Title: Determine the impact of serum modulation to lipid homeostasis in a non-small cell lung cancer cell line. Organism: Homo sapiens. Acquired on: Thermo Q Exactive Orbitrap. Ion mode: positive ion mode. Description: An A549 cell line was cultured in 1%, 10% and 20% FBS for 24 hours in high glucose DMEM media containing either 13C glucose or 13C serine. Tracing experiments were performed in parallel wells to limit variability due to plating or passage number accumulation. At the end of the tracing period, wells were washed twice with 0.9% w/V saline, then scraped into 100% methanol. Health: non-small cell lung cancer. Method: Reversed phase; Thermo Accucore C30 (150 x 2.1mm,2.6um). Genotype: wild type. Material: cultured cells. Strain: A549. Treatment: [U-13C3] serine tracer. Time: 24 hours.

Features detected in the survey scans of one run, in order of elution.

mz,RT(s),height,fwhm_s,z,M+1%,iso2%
549.416,1310,8.9e4,31,-,-,-
702.609,1311,1.6e5,6,-,-,-
612.592,1311,1.2e5,8,1,41,-
804.684,1311,8.8e4,29,-,-,-
874.716,1311,3.4e5,30,1,21,-
383.399,1311,8.6e4,124,-,-,-
727.621,1312,2.4e5,8,1,47,-
922.725,1312,1.7e5,20,1,64,-
894.692,1313,1.4e5,31,1,57,-
1248.345,1313,1.1e5,5,2,189,-
847.698,1314,4.0e5,23,1,28,-
966.754,1314,4.0e5,8,1,63,28
940.738,1314,2.2e5,6,1,68,30
738.660,1314,9.7e4,11,1,71,-
561.573,1315,2.0e5,28,1,41,-
654.640,1315,1.2e5,10,1,41,-
717.600,1315,1.1e5,8,1,53,-
637.612,1315,9.1e4,9,-,-,-
862.894,1318,9.3e4,16,-,-,-
670.634,1318,4.2e5,8,1,39,-
611.597,1318,3.2e5,6,1,29,-
628.624,1318,2.4e5,5,1,37,-
633.579,1318,2.2e5,6,1,49,-
675.589,1318,1.6e5,7,1,42,-
593.586,1318,1.0e5,5,-,-,-
910.764,1318,8.8e4,5,1,61,-
887.689,1319,3.6e5,6,1,67,21
668.682,1319,1.0e5,5,-,-,-
636.665,1320,2.3e5,5,1,44,-
1285.356,1320,9.5e4,6,2,230,-
842.725,1321,2.2e5,6,-,-,-
858.694,1321,1.4e5,9,1,76,-
860.701,1322,2.1e5,7,1,47,-
600.557,1323,1.2e5,11,-,-,-
678.676,1324,3.3e5,6,-,-,-
702.664,1324,2.4e5,5,1,32,-
679.679,1324,2.4e5,6,-,-,-
660.664,1324,1.1e5,5,1,69,-
662.671,1325,2.1e5,5,1,46,-
700.657,1325,1.1e5,6,-,-,-
